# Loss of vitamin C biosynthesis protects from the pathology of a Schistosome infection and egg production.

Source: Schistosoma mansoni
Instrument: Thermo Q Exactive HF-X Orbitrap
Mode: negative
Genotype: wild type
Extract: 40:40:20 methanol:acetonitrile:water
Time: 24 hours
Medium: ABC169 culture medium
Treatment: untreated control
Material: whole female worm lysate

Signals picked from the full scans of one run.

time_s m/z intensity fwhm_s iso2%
273 176.093 3.5e6 8 -
275 87.009 6.9e7 8 -
276 130.087 9.2e6 7 -
278 87.009 8.7e7 13 -
282 217.119 6.8e6 10 -
283 176.093 3.7e6 7 -
284 237.091 4.4e6 16 -
286 130.087 1.8e7 14 -
290 164.072 3.5e7 7 -
293 130.087 2.8e7 6 -
293 237.091 6.6e6 9 -
293 187.109 4.3e6 10 -
294 156.991 4.0e6 6 -
298 237.091 7.6e6 5 -
299 156.991 3.9e6 3 -
300 141.017 1.5e7 35 -
301 164.072 9.2e7 16 -
301 237.092 9.6e6 8 -
301 165.075 9.0e6 15 -
301 87.009 8.0e6 10 -
301 146.966 7.7e6 11 -
302 156.991 3.7e6 27 -
306 130.087 7.9e7 11 -
306 256.236 3.8e6 74 -
307 119.035 1.3e7 64 -
307 89.024 7.5e6 7 -
307 87.009 4.9e6 6 -
310 130.087 1.3e8 6 -
311 237.091 1.5e7 6 -
311 218.103 9.1e6 9 -
312 283.264 1.2e7 72 -
314 164.072 2.0e7 6 -
315 237.091 1.8e7 5 -
316 176.093 2.0e7 19 -
316 131.091 1.2e7 10 -
317 89.024 3.2e8 6 -
317 130.087 1.9e8 7 -
318 89.024 4.6e8 7 -
319 89.024 5.5e8 3 -
319 201.038 3.5e6 12 -
320 130.087 1.4e8 14 -
320 94.981 6.4e7 3 -
320 176.093 2.0e7 8 -
320 187.044 3.8e6 8 -
321 89.024 9.5e8 3 -
321 186.046 3.4e7 19 -
323 94.981 2.8e8 3 -
324 89.024 1.1e9 5 -
325 130.089 4.1e6 11 -
325 212.060 4.1e6 10 -
326 94.981 4.2e8 5 -
326 308.048 9.6e6 10 8
328 89.024 1.4e9 7 1
328 90.028 4.7e7 9 -
328 94.963 6.6e6 11 -
329 79.957 3.9e7 5 -
329 179.056 4.1e6 16 -
330 94.981 6.0e8 7 5
330 187.042 1.4e8 19 -
330 89.040 2.5e7 8 -
330 212.951 7.3e6 11 -
330 87.009 5.8e6 23 -
330 89.027 3.5e6 11 -
332 136.040 9.4e7 16 -
332 307.112 4.8e6 8 -
332 355.062 4.0e6 6 -
332 447.090 3.3e6 7 -
333 89.024 1.5e9 10 1
333 94.981 6.4e8 8 5
333 95.980 4.2e6 12 -
334 94.981 4.6e8 5 7
334 190.969 1.6e7 8 -
335 333.080 9.9e6 11 -
337 128.035 2.8e7 3 -
338 237.091 5.8e8 5 -
338 283.264 1.4e7 14 -
338 116.072 1.0e7 3 -
338 355.061 3.9e6 6 -
341 89.024 3.1e8 6 -
341 94.981 1.5e8 5 -
341 287.058 1.5e7 7 -
341 285.029 9.8e6 7 -
341 286.062 3.7e6 7 -
342 148.044 1.5e7 8 -
343 128.035 1.1e8 8 -
343 116.072 2.9e7 15 -
343 119.035 1.2e7 11 -
343 203.083 8.1e6 14 -
343 237.024 7.0e6 8 4
343 129.039 5.0e6 10 -
344 238.091 4.2e6 10 -
345 237.091 8.7e8 8 4
345 475.190 3.2e7 9 8
345 497.172 6.8e6 11 12
345 238.089 3.8e6 10 -
346 387.074 2.1e7 6 -
346 189.043 5.3e6 9 43
349 189.041 2.0e8 7 1
349 94.981 1.7e7 7 -
349 129.019 4.4e6 11 -
349 174.017 3.5e6 11 -
349 105.019 3.4e6 7 -
350 89.025 4.9e7 3 -
350 114.056 9.1e6 6 -
352 128.035 4.0e7 12 -
352 94.981 2.4e7 7 -
352 80.917 6.6e6 6 -
352 256.059 5.9e6 8 30
352 215.067 5.6e6 11 -
352 165.019 5.6e6 7 -
353 259.130 4.7e6 12 -
353 78.919 4.1e6 3 -
353 229.083 3.8e6 14 -
354 89.024 6.8e7 6 -
355 96.970 1.0e7 7 -
355 150.889 4.9e6 5 -
355 245.114 3.3e6 25 -
359 114.056 6.8e7 9 -
359 94.981 5.0e7 8 -
359 89.024 4.9e7 8 -
359 187.042 1.9e7 7 -
359 135.030 8.7e6 10 -
359 384.971 4.1e6 20 -
359 79.957 3.4e6 3 -
361 94.981 1.1e7 6 -
363 114.056 1.1e8 7 -
364 89.024 7.7e7 16 -
364 151.026 6.6e6 6 -
364 92.928 3.9e6 22 -
366 307.112 3.2e7 12 4
366 96.970 1.0e7 12 -
366 229.135 8.8e6 8 -
366 165.019 7.3e6 17 -
367 89.025 4.2e7 5 -
367 151.026 6.0e6 6 -
367 295.050 5.3e6 44 -
368 116.072 5.2e7 18 -
371 96.970 5.0e6 7 -
372 237.091 5.8e7 10 -
372 128.035 3.1e7 12 -
374 116.072 6.2e7 11 -
374 165.019 1.0e7 12 -
375 114.056 3.0e8 5 -
376 89.025 2.7e7 6 -
378 114.056 3.6e8 7 -
378 89.024 3.3e7 14 -
378 115.059 1.8e7 15 1
379 128.035 3.6e7 8 -
383 114.033 3.9e6 9 -
384 217.030 6.3e6 9 -
385 237.091 1.7e8 10 4
385 215.033 2.6e7 10 -
385 170.833 7.3e6 11 -
385 475.190 3.9e6 12 8
386 128.035 3.6e7 12 -
386 165.019 7.4e6 9 -
386 180.067 7.3e6 14 -
387 367.105 6.1e6 10 3
388 89.024 2.7e7 5 -
389 497.172 1.0e7 16 9
391 89.024 2.6e7 5 -
392 119.035 1.4e7 11 -
393 89.024 2.4e7 5 -
393 174.829 3.7e6 5 -
394 215.033 3.9e7 16 33
395 170.833 3.0e7 15 63
395 168.836 2.0e7 15 -
395 174.829 5.5e6 7 -
396 89.024 2.4e7 3 -
396 217.003 4.0e6 18 -
397 201.025 3.7e6 17 14
398 255.233 2.7e7 307 -
398 89.024 2.7e7 5 -
398 141.017 1.8e7 41 1
398 283.264 1.7e7 144 2
401 180.067 3.2e7 13 1
401 89.025 2.3e7 5 -
401 156.991 4.3e6 11 -
403 256.236 4.4e6 200 -
405 156.991 3.5e6 5 -
406 189.040 1.3e8 7 1
408 217.048 9.4e6 8 -
410 114.056 3.6e7 9 -
410 119.035 1.0e7 5 -
412 89.025 1.9e7 5 -
412 217.048 1.5e7 8 35
412 174.829 3.8e6 18 -
412 135.971 3.6e6 62 -
413 181.072 6.1e6 13 1
414 89.024 1.9e7 10 -
417 114.056 2.4e7 9 -
419 89.025 1.7e7 6 -
420 217.030 3.2e7 7 -
424 113.024 4.2e6 6 -
425 89.024 1.8e7 10 -
426 215.033 1.3e8 17 -
426 88.040 9.8e6 5 -
428 367.105 2.4e7 31 -
428 366.109 5.3e6 31 -
429 88.040 2.2e7 3 -
